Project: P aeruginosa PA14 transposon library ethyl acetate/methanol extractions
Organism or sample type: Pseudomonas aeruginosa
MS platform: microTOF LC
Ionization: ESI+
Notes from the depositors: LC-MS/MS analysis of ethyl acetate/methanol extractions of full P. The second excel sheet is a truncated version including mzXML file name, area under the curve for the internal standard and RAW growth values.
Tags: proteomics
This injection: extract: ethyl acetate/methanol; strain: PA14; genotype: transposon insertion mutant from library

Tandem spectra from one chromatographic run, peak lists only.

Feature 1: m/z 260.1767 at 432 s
116.0525 16
130.0691 26
146.0657 36
147.0733 97
148.0787 21
158.0617 31
159.0731 21
160.0797 11
161.0813 13
172.0751 31
174.9008 11
175.0650 100
176.0703 17
184.0721 20
186.0956 30
187.0592 15
188.0737 80
189.0786 26
198.0980 14
201.0698 12
204.1109 18
205.1031 12
258.1497 36

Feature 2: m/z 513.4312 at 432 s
116.0593 24
117.0572 9
172.1212 100
173.1289 18
199.1581 10
226.9546 11
227.9544 9
258.1536 27
260.1627 12
271.2701 12
286.0353 11
287.0313 12
288.0443 6
311.1251 12
383.3058 11
471.1173 12
473.1163 10
474.0933 11
474.3531 11
475.0892 17
510.4131 17
511.7631 6

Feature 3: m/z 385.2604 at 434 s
102.0154 19
118.9689 6
160.9991 44
162.0138 6
162.9950 19
231.1105 7
273.1251 100
274.1307 16
275.1323 6
320.1753 11
368.3674 8
382.3391 18

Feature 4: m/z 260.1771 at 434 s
130.0697 13
146.0617 10
147.0701 15
159.0687 39
162.0625 8
173.0770 9
175.0681 100
176.0700 14
177.8052 7
186.0578 25
188.0795 19
189.0795 9
214.1248 7
216.2243 7
243.1671 9
248.1426 13
258.1578 19

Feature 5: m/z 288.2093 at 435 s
77.0415 7
146.0642 15
147.0700 24
148.0716 8
158.0661 6
159.0704 30
162.0625 9
169.0916 8
172.0789 8
174.0596 8
175.0700 25
176.0718 22
184.0643 8
186.0607 57
187.0601 13
188.0760 29
189.0787 18
200.0777 7
201.0888 7
202.1002 9
272.2066 8
273.1435 8
285.1888 5
286.1856 100

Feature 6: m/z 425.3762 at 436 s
185.8491 15
219.1763 16
321.1437 20
392.3438 16
407.3073 19
422.3150 10
423.3256 100

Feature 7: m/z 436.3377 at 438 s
213.0099 46
364.2161 54
365.2509 41
371.1711 35
380.2625 100
433.3495 39

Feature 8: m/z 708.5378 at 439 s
247.0671 5
251.0407 8
363.2071 6
383.1435 4
439.2029 34
440.2168 10
495.2682 66
495.9252 5
496.2794 11
497.2794 18
551.3275 43
552.3410 20
564.5455 6
607.3909 100
608.3769 24
609.3968 7
663.4472 26
664.4600 10
687.5094 6

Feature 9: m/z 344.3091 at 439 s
230.1620 27
314.2686 21
328.2624 100
329.2719 76
330.2827 19

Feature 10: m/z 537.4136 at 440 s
253.0548 53
313.2977 57
364.1797 45
385.1536 45
441.2216 53
497.2765 100
498.2842 57
499.2798 43
535.3049 49
535.4416 47

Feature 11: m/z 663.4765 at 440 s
104.9721 3
251.0509 10
252.0563 2
292.0631 2
307.1115 3
327.0733 9
363.1829 4
383.1413 31
384.1394 8
439.2072 43
440.2093 11
441.2142 2
460.2411 2
465.4387 3
495.2647 100
496.2647 17
497.2802 2
498.2752 3
551.3284 51
552.3351 31
553.3337 3
607.3926 38
608.4014 9

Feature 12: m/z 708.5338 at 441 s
327.0644 8
363.1707 9
383.1542 10
384.1391 4
439.2047 49
440.2148 5
457.9465 7
495.2664 52
496.2728 36
551.3316 52
552.3265 15
553.3367 8
607.3837 100
608.3930 16
609.4232 6
663.4511 12
664.4634 10
665.4695 7
705.5778 6

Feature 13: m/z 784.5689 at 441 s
116.1413 8
117.1464 6
118.1281 7
119.0931 7
122.1003 100
123.0983 16
124.0904 6
125.1079 8
126.0580 7
272.1938 6
495.2734 14
496.2567 4
499.2005 5
531.3195 5
552.3291 4
607.3893 14

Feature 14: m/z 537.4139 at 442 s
281.0463 48
369.2004 100
496.3421 54
497.2730 92
525.4438 71

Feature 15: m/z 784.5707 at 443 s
122.1005 100
123.0962 15
124.0954 9
270.1888 4
271.1537 5
439.3552 4
495.2751 11
496.2569 4
551.3410 4
578.3668 5
607.3979 8
664.4735 4

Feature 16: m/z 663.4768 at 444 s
252.0520 3
307.1127 8
327.0822 9
381.2606 2
383.1372 27
384.1479 7
385.1414 7
420.3907 3
439.2071 68
440.2099 13
441.2083 4
495.2671 100
496.2704 15
497.2775 5
551.3301 71
552.3336 27
553.3336 6
563.0476 4
607.3928 29
608.3985 16
609.3973 4
661.4810 4

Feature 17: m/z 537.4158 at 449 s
216.9169 47
286.1780 34
351.0890 52
369.2012 100
370.2145 71
380.1539 34
391.2329 34
493.1949 38
515.5263 64

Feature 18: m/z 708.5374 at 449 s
173.0842 12
259.9257 9
307.1232 9
311.3042 10
327.0764 10
383.1369 13
384.1415 11
392.0150 10
439.2010 34
440.1905 16
495.2650 46
496.2728 15
498.2901 10
551.3304 100
552.3251 13
552.8394 10
553.3290 15
607.3931 85
608.3978 24
609.4226 7
663.1019 6
663.4681 39
664.4568 19
665.5073 7
705.4095 8

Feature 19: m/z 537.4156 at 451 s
175.1450 58
286.1781 69
363.1593 44
369.2096 100
370.2147 64
407.2812 42
514.3635 84

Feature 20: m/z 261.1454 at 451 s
130.0688 13
147.0707 20
159.0728 70
160.0794 11
175.0658 100
176.0691 47
177.0737 13
186.0904 24
188.0628 14
189.0607 10

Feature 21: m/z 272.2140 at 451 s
159.0696 62
168.0890 9
172.0810 28
173.0843 9
175.0775 11
184.0792 73
185.0846 35
185.8203 6
186.0845 6
198.0886 8
200.1034 12
203.0901 13
270.1879 100

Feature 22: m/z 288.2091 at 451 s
147.0717 9
159.0712 16
173.0843 8
175.0642 30
176.0704 11
184.0804 16
186.0556 23
188.0744 6
198.0707 9
199.0677 7
200.1214 12
201.0784 8
286.1870 100

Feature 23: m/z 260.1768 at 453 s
146.0608 15
147.0717 20
159.0726 13
162.0615 35
172.0872 11
173.0508 12
174.0669 9
175.0663 100
176.0611 15
186.0630 33
188.0751 17
189.0870 10
204.0998 11
244.1706 12
258.1735 10

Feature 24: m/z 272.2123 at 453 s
121.0491 9
131.0521 15
158.0695 13
158.1897 10
159.0677 64
160.0751 12
168.0909 10
172.0862 32
173.0807 12
183.0786 10
184.0761 43
185.0835 69
187.0851 9
194.1519 13
201.1147 9
228.1465 11
259.1454 13
270.1894 100

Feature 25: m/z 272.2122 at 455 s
147.0629 9
155.0852 9
158.0603 9
159.0688 88
160.0783 34
161.0718 10
168.0796 18
172.0755 56
173.0831 12
175.0679 10
183.0686 20
184.0767 70
185.0835 42
186.0824 28
187.0971 13
270.1868 100

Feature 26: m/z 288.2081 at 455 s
106.0388 10
128.0764 7
146.0520 10
147.0707 19
158.0683 8
161.1203 7
172.0782 19
175.0609 40
176.0730 6
185.0664 5
186.0627 20
187.0634 10
188.0702 14
189.0769 6
198.0962 6
202.0947 7
224.0998 9
228.1353 8
242.1509 9
258.1491 7
270.1836 6
286.1783 100

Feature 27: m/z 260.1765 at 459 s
130.0820 5
146.0515 5
147.0671 9
159.0639 9
160.0776 6
162.0560 7
175.0658 100
186.0889 18
188.0650 9
189.0762 5
258.1556 5

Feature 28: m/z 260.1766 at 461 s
146.0619 15
147.0699 10
159.0682 12
162.0575 18
171.0836 9
173.0778 9
175.0630 100
176.0618 10
187.0652 16
188.0728 17
258.1830 21

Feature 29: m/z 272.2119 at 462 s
146.0589 12
159.0727 58
160.0726 29
161.0709 10
168.0838 27
172.0220 7
172.0794 15
173.0905 11
175.0585 12
184.0765 64
185.0784 50
186.0830 42
188.1042 9
198.0862 22
215.8266 12
223.8410 9
270.1865 100
270.3070 10

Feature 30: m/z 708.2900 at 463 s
197.9774 2
265.1100 3
299.0235 5
317.0345 10
319.0294 7
321.1491 4
333.0503 7
335.0574 5
383.0764 10
385.0796 4
399.0988 5
415.1020 4
418.1256 3
433.1128 7
445.0389 4
479.0655 3
493.3561 4
635.1745 3
651.1945 16
652.2055 4
653.1923 6
654.1913 3
667.2305 100
668.2330 29
669.2255 40
670.2300 11
685.2344 3
686.2407 3

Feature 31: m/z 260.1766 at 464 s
147.0613 15
148.0680 12
158.0826 14
159.0638 32
175.0605 100
176.0746 22
186.0617 11
188.0710 51
189.0748 10
204.1052 12
217.0916 10
258.1655 15

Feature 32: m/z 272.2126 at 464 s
84.8773 24
146.0658 13
159.0672 33
160.0648 12
168.0778 12
172.0687 17
182.0503 16
184.0732 73
185.0791 49
185.1598 11
186.0890 14
198.0941 14
243.1910 14
270.1869 100

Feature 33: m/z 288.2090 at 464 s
144.0467 13
146.0581 15
147.0691 18
148.0680 11
159.0677 29
160.0685 10
162.0529 30
172.0763 15
174.0557 12
175.0631 69
176.0688 16
185.0791 9
186.0553 100
188.0708 18
189.0661 14
201.0748 12
204.1052 13
252.2402 13
261.3207 21
270.1844 18
286.1777 94

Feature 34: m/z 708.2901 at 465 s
237.9621 5
253.1130 4
265.0969 5
265.9591 5
299.0200 11
317.0388 12
318.0247 7
333.0639 9
335.1045 5
337.2143 7
371.1663 5
383.0806 11
384.0246 6
385.0685 6
399.0729 6
415.1065 6
433.1332 7
435.1137 8
487.3176 8
494.3506 6
543.0594 5
597.1429 5
651.2038 10
653.2027 6
667.2297 100
668.2306 15
669.2274 23
670.2330 20

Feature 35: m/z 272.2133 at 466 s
145.0592 14
159.0670 100
160.0945 11
166.0601 10
169.0719 14
172.0794 50
173.0822 24
184.0807 46
185.0816 49
186.0901 9
188.0693 23
214.1163 12
270.1877 82

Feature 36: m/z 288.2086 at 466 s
132.0814 12
146.0598 36
147.0654 40
158.0675 14
159.0739 36
160.0630 12
162.0513 8
172.0803 13
175.0690 55
176.0710 40
186.0585 28
188.0643 13
189.8480 12
192.0678 8
198.0952 11
201.0760 13
202.0715 10
214.1257 11
241.1390 8
270.1791 13
286.1773 100

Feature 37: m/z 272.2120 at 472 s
146.0610 16
159.0713 46
160.0797 11
168.0811 12
172.0765 39
173.0769 12
184.0774 100
185.0884 40
198.0890 9
270.1872 95
270.2901 12

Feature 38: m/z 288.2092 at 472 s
130.0691 13
146.0687 10
158.0617 18
159.0731 16
160.0644 14
162.0459 18
172.0713 14
174.0588 11
175.0647 80
176.0746 41
177.0826 10
183.0702 19
184.0807 20
186.0575 78
187.0505 19
188.0732 68
197.0987 12
198.0890 10
202.0862 17
202.7908 10
227.1370 11
272.1317 9
286.1885 100

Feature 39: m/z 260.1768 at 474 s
144.0498 9
146.0658 11
147.0671 29
158.0540 11
159.0764 7
162.0580 9
173.0796 10
174.0507 12
175.0642 100
185.0856 6
186.0792 8
187.0944 13
188.0700 18
202.1019 7
245.1185 11
258.1884 9

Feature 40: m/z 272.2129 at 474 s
158.0620 19
159.0715 66
160.0826 21
172.0771 21
176.0749 7
177.0405 11
184.0790 53
185.0847 31
186.0930 23
188.0722 13
201.1243 7
223.8637 9
270.1888 100

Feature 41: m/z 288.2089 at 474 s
157.0858 17
158.0940 19
159.0777 18
161.0816 14
162.0598 26
172.0800 30
175.0675 26
176.0749 25
177.0659 10
184.0897 10
186.0592 100
189.0658 13
198.0893 10
199.0954 14
203.0909 14
212.1096 21
273.1531 22
286.1853 73

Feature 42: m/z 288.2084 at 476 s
118.0733 16
129.0751 16
130.0692 24
131.0744 20
144.0803 21
146.0721 14
147.0644 24
154.0644 22
159.0733 21
162.0538 21
174.0589 58
175.0614 63
176.0832 16
183.0704 26
184.0749 50
186.0591 100
187.0681 18
188.0752 24
198.0922 33
202.1017 15
216.1485 21
226.1200 17
258.1414 20
267.1078 16
286.1896 78

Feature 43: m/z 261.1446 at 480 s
79.0570 33
146.0609 40
147.0752 33
158.0616 26
173.0892 36
175.0693 100
176.0717 30
186.1012 43
188.0704 77
190.0877 33
196.1289 28
203.9087 21
261.1415 74

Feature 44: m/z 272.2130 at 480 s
130.0690 13
145.0534 7
159.0721 56
172.0775 30
184.0775 47
185.0852 21
186.0882 6
212.0998 7
256.1782 6
270.1898 100

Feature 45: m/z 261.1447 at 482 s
146.0689 44
147.0653 44
159.0709 29
160.0718 15
175.0645 100
176.0708 12
188.0776 23
200.1040 22
206.1180 14
259.1974 22

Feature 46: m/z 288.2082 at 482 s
130.0765 12
146.0584 14
147.0740 21
157.0537 12
158.0699 11
159.0733 20
162.0619 17
172.0799 15
173.0848 14
175.0638 100
176.0663 19
184.0810 14
186.0638 49
187.0733 15
188.0741 10
200.0834 11
201.0791 12
202.0837 20
213.1134 10
286.1873 65

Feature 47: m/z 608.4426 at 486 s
130.9938 59
200.9520 59
226.9581 65
266.9822 43
289.9434 41
305.0046 50
337.1132 50
360.3346 46
420.2869 50
514.4274 57
541.2852 41
547.3679 43
564.3047 76
565.4410 41
571.4595 74
584.6551 100
596.2567 41
605.1777 54
605.4130 43

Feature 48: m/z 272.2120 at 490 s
158.0691 33
159.0668 100
160.0754 13
172.0797 79
173.0839 12
184.0795 67
185.0834 62
186.0953 15
198.0929 16
214.0905 15
222.2155 18
242.1621 11
270.1894 85

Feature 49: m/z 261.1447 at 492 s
130.0585 27
132.0899 19
146.0603 47
147.0712 22
159.0690 100
172.0872 15
175.0674 93
176.0652 19
188.0709 27
214.1182 35
247.1470 15
259.1136 24

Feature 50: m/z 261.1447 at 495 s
146.0601 10
147.0807 21
159.0721 59
162.0565 17
175.0654 100
176.0734 13
184.0795 12
186.0915 42
188.0707 20
200.1115 15

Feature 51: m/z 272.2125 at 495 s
139.0886 12
146.0601 15
147.0633 18
159.0696 57
160.1028 6
167.1310 8
168.0800 10
172.0782 18
173.0794 5
175.0640 9
182.0699 11
184.0785 53
185.0843 36
200.1025 10
270.0518 12
270.1868 100
